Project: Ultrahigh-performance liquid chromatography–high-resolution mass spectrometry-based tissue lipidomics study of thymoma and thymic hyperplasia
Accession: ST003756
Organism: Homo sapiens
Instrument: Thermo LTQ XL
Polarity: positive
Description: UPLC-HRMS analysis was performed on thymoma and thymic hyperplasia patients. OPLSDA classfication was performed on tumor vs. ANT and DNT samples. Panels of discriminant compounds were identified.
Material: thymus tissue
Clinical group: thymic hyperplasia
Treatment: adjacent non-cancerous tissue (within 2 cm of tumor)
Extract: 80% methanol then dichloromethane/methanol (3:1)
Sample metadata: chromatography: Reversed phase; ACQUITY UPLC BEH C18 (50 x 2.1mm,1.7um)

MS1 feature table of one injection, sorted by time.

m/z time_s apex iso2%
721.644 894 2.7e3 -
216.160 894 2.1e3 -
198.298 894 2.0e3 -
156.150 894 1.8e3 -
300.202 895 2.6e3 -
684.202 895 2.6e3 -
337.330 895 2.4e3 -
384.299 895 2.4e3 -
600.518 895 2.3e3 -
359.011 895 2.3e3 -
319.304 895 2.2e3 -
146.081 895 2.0e3 -
1142.288 895 1.7e3 -
136.021 895 1.5e3 -
130.122 896 3.8e3 -
782.686 896 3.1e3 -
537.534 896 2.7e3 -
282.222 896 1.7e3 -
727.627 896 1.7e3 -
495.226 896 1.5e3 -
213.005 897 4.8e3 -
191.095 897 2.7e3 -
362.327 897 2.7e3 -
144.065 897 2.6e3 -
200.164 897 2.5e3 -
384.400 897 1.9e3 -
189.087 897 1.4e3 -
384.935 898 6.3e3 -
794.700 898 2.0e3 -
834.716 898 1.8e3 -
185.165 898 1.7e3 -
200.081 899 6.9e3 -
171.067 899 3.8e3 -
384.310 899 3.3e3 -
279.094 899 3.1e3 -
184.073 899 2.3e3 -
997.314 899 1.9e3 -
172.097 899 1.7e3 -
188.128 899 1.7e3 -
429.377 900 5.8e3 -
385.339 900 5.5e3 -
781.674 900 3.1e3 -
274.018 900 3.0e3 -
482.953 900 2.9e3 -
161.108 900 2.7e3 -
453.387 900 2.5e3 -
315.495 900 1.8e3 -
163.133 900 1.7e3 -
385.342 901 6.8e3 -
464.373 901 2.7e3 -
159.113 901 2.3e3 -
341.998 901 2.0e3 -
402.378 901 1.9e3 -
384.328 902 6.9e3 -
906.258 902 4.0e3 56
796.702 902 2.8e3 -
211.092 902 2.6e3 -
808.713 903 2.7e3 -
846.626 903 2.4e3 -
565.566 904 4.1e3 -
599.579 904 3.6e3 -
754.655 904 3.2e3 -
594.581 904 2.3e3 -
593.597 904 2.3e3 -
922.290 904 2.0e3 -
629.553 904 1.7e3 -
336.313 904 1.7e3 -
160.133 904 1.6e3 -
428.340 905 5.2e3 -
806.686 905 3.7e3 -
325.221 905 2.9e3 -
241.552 905 2.0e3 -
429.241 905 1.9e3 -
429.453 905 1.8e3 -
144.138 905 1.5e3 -
794.685 906 6.6e3 -
822.717 906 3.9e3 -
151.096 906 3.2e3 -
769.674 906 2.9e3 -
684.648 906 2.1e3 -
142.086 906 2.1e3 -
250.972 906 2.1e3 -
505.436 906 1.9e3 -
682.598 906 1.8e3 -
200.076 907 4.8e3 -
152.071 907 4.4e3 -
767.698 907 4.0e3 -
406.337 907 3.1e3 -
610.623 907 3.0e3 -
586.540 907 2.9e3 -
185.173 907 2.6e3 -
139.058 907 2.4e3 -
432.415 907 2.2e3 -
620.530 907 2.2e3 -
115.086 907 2.1e3 -
435.327 907 1.9e3 -
371.315 907 1.7e3 -
596.602 908 3.8e3 -
186.149 908 2.9e3 -
310.311 908 2.7e3 -
1070.325 908 2.5e3 -
220.935 908 2.2e3 -
197.128 908 1.6e3 -
257.110 908 1.5e3 -
429.371 909 5.3e3 -
657.585 909 3.6e3 -
1071.328 909 2.9e3 -
878.745 910 3.5e3 -
782.649 910 3.1e3 -
198.125 910 2.5e3 -
218.061 910 2.4e3 -
227.016 910 2.0e3 -
216.160 910 1.9e3 -
204.123 910 1.7e3 -
283.839 910 1.7e3 -
596.596 911 6.0e3 -
948.786 911 3.7e3 -
768.671 911 3.6e3 -
259.966 911 3.3e3 -
429.446 911 2.4e3 -
821.707 911 2.4e3 -
171.070 911 2.3e3 -
664.535 911 2.0e3 -
303.294 911 1.6e3 -
430.399 912 4.4e3 -
386.360 912 3.4e3 -
298.347 912 2.5e3 -
146.081 912 1.9e3 -
920.755 913 2.5e3 -
536.575 913 2.5e3 -
430.372 913 2.2e3 -
373.342 913 2.2e3 -
644.609 913 2.2e3 -
370.295 913 2.0e3 -
200.084 914 7.2e3 -
117.146 914 3.6e3 -
966.200 914 3.3e3 -
146.118 914 2.7e3 -
753.641 914 2.5e3 -
270.316 914 2.3e3 -
612.555 914 2.2e3 -
910.717 914 1.7e3 -
190.855 914 1.7e3 -
764.584 914 1.6e3 -
628.374 914 1.5e3 -
904.758 915 7.5e3 -
628.549 915 5.3e3 -
795.689 915 4.1e3 -
161.107 915 2.6e3 -
594.580 915 2.1e3 -
1072.327 915 2.0e3 -
156.138 915 1.7e3 -
319.304 915 1.6e3 -
121.120 916 7.2e3 -
624.627 916 5.3e3 -
663.532 916 3.9e3 -
907.779 916 3.6e3 -
618.368 916 2.9e3 -
339.330 916 2.9e3 -
498.462 916 2.8e3 -
384.390 916 2.4e3 -
211.092 916 2.4e3 -
198.289 916 2.3e3 -
946.772 916 2.3e3 -
258.170 916 2.2e3 -
333.335 916 1.9e3 -
820.701 917 3.7e3 -
622.612 917 2.7e3 -
337.329 917 2.7e3 -
508.545 917 2.5e3 -
147.055 917 2.3e3 -
315.496 917 2.2e3 -
635.500 917 2.2e3 -
105.070 917 1.6e3 -
200.081 918 7.2e3 -
808.701 918 3.5e3 -
209.097 918 2.9e3 -
766.666 918 2.8e3 -
241.552 918 2.4e3 -
198.128 918 2.3e3 -
695.539 918 2.3e3 -
793.675 918 2.1e3 -
361.365 918 1.9e3 -
472.446 918 1.8e3 -
791.562 918 1.7e3 -
933.794 919 5.8e3 -
224.957 919 4.5e3 -
905.761 919 4.3e3 -
958.806 919 4.0e3 -
166.086 919 3.6e3 -
128.070 919 2.8e3 -
710.628 919 2.7e3 -
643.616 919 2.4e3 -
429.367 920 5.2e3 -
671.637 920 4.5e3 -
935.811 920 3.1e3 -
406.321 920 2.9e3 -
232.050 920 2.6e3 -
132.065 920 2.4e3 -
445.400 920 1.8e3 -
340.925 920 1.7e3 -
115.086 920 1.6e3 -
200.077 921 4.0e3 -
426.321 921 3.3e3 -
780.682 921 2.9e3 -
850.286 921 2.5e3 -
159.113 921 2.5e3 -
302.306 921 2.5e3 -
738.660 921 2.2e3 -
636.627 921 2.1e3 -
227.016 921 2.1e3 -
274.258 921 1.7e3 -
930.774 922 5.1e3 -
187.047 922 2.3e3 -
230.124 922 2.2e3 -
188.128 922 2.1e3 -
834.716 922 2.0e3 -
139.058 922 2.0e3 -
171.069 922 1.7e3 -
429.432 923 6.8e3 -
429.386 923 4.9e3 -
909.716 923 3.6e3 -
959.811 923 2.6e3 -
301.142 923 2.6e3 -
163.133 923 2.6e3 -
151.061 923 2.3e3 -
136.021 923 1.9e3 -
505.435 923 1.7e3 -
476.305 923 1.5e3 -
980.276 924 4.2e3 -
362.151 924 3.0e3 -
158.081 924 2.9e3 -
286.238 924 2.6e3 -
768.669 924 2.5e3 -
961.831 924 2.2e3 -
809.707 924 2.1e3 -
494.969 924 1.7e3 -
736.643 924 1.4e3 -
981.279 925 4.5e3 -
145.017 925 3.0e3 -
1145.348 925 3.0e3 -
362.326 925 2.3e3 -
769.694 925 1.7e3 -
619.526 926 6.8e3 -
186.149 926 2.7e3 -
774.274 926 2.5e3 -
174.113 926 2.5e3 -
359.011 926 2.4e3 -
315.496 926 2.3e3 -
241.552 926 2.0e3 -
272.938 927 6.1e3 -
800.318 927 4.3e3 -
699.595 927 3.5e3 -
339.332 927 3.1e3 -
618.369 927 2.4e3 -
698.628 927 2.4e3 -
744.656 927 2.3e3 -
280.097 927 1.9e3 -
143.154 927 1.6e3 -
686.621 927 1.6e3 -
273.494 928 4.2e3 -
650.643 928 2.6e3 -
198.130 928 2.2e3 -
274.018 928 2.2e3 -
146.081 928 2.0e3 -
911.734 928 1.9e3 -
429.240 928 1.9e3 -
198.124 928 1.7e3 -
338.318 929 3.9e3 -
312.363 929 2.8e3 -
385.335 929 2.6e3 -
152.947 929 2.4e3 -
200.083 930 6.5e3 -
429.373 930 5.3e3 -
620.530 930 2.7e3 -
796.702 930 2.6e3 -
384.394 930 2.3e3 -
384.404 930 2.3e3 -
625.632 930 2.2e3 -
820.702 930 2.0e3 -
357.319 930 1.6e3 -
181.101 931 1.8e3 -
430.419 932 3.9e3 -
187.047 932 3.0e3 -
344.228 932 2.5e3 -
494.431 932 2.2e3 -
464.372 932 2.2e3 -
171.070 932 2.1e3 -
471.378 932 2.1e3 -
184.181 932 2.0e3 -
636.648 932 1.7e3 -
180.102 933 5.3e3 -
430.397 933 4.2e3 -
486.474 933 2.9e3 -
480.414 933 2.4e3 -
406.318 933 2.2e3 -
151.062 933 2.1e3 -
257.223 933 2.0e3 -
270.207 933 1.5e3 -
270.243 933 1.5e3 -
906.775 934 6.3e3 -
151.035 934 5.2e3 -
934.808 934 4.5e3 -
170.118 934 2.3e3 -
325.221 934 2.2e3 -
198.292 934 2.2e3 -
225.196 934 2.1e3 -
659.773 934 1.7e3 -
195.123 935 4.8e3 -
213.005 935 4.3e3 -
158.118 935 3.6e3 -
139.058 935 2.8e3 -
488.394 935 2.7e3 -
161.107 935 2.3e3 -
867.706 935 1.9e3 -
430.424 936 3.4e3 -
823.721 936 1.9e3 -
434.360 936 1.8e3 -
302.306 936 1.7e3 -
144.102 937 5.8e3 -
190.098 937 2.6e3 -
645.096 937 2.5e3 -
142.050 937 2.0e3 -
980.283 937 1.8e3 -
960.822 939 3.9e3 -
180.081 939 3.4e3 -
630.416 939 2.5e3 -
282.222 939 1.9e3 -
334.311 939 1.4e3 -
200.081 940 6.7e3 -
862.748 940 5.5e3 -
888.763 940 5.3e3 -
136.062 940 3.5e3 -
924.317 940 3.0e3 -
424.301 940 2.9e3 -
472.446 940 2.6e3 -
337.329 940 2.2e3 -
249.156 940 2.2e3 -
893.724 940 1.9e3 -
736.646 940 1.5e3 -
505.435 940 1.4e3 -
917.799 941 5.2e3 -
414.269 941 2.0e3 -
271.227 941 1.8e3 -
644.608 941 1.8e3 -
373.343 941 1.5e3 -
384.379 942 4.7e3 -
406.338 942 3.4e3 -
272.222 942 2.9e3 -
135.003 942 2.7e3 -
105.069 942 2.4e3 -
432.415 942 2.3e3 -
966.200 943 3.6e3 -
139.050 943 2.7e3 -
389.396 943 2.6e3 -
352.321 943 2.4e3 -
450.318 943 2.3e3 -
230.124 943 2.2e3 -
736.543 943 2.1e3 -
792.830 943 1.7e3 -
891.794 944 4.5e3 -
914.779 944 3.2e3 -
453.387 944 2.4e3 -
385.332 944 2.1e3 -
192.139 944 1.8e3 -
137.071 944 1.6e3 -
1054.296 945 4.8e3 68
156.139 945 2.2e3 -
943.816 945 1.8e3 -
429.441 946 4.8e3 -
109.076 946 4.3e3 -
750.660 946 2.4e3 -
237.087 946 2.4e3 -
445.401 946 2.2e3 -
598.576 946 2.1e3 -
344.228 946 1.9e3 -
429.437 947 6.9e3 -
161.071 947 4.6e3 -
429.383 947 4.5e3 -
889.765 947 4.1e3 -
836.732 947 2.7e3 -
216.160 947 2.4e3 -
458.402 947 2.2e3 -
321.306 947 1.5e3 -
190.862 947 1.4e3 -
384.311 948 3.6e3 -
863.753 948 3.4e3 -
151.096 948 2.9e3 -
191.095 948 2.6e3 -
893.720 948 2.5e3 -
714.651 948 2.1e3 -
214.180 948 2.0e3 -
338.321 949 5.2e3 -
119.089 949 5.1e3 -
892.808 949 4.4e3 -
908.791 949 2.3e3 -
869.729 949 2.3e3 -
384.418 949 1.7e3 -
466.399 949 1.6e3 -
461.272 949 1.6e3 -
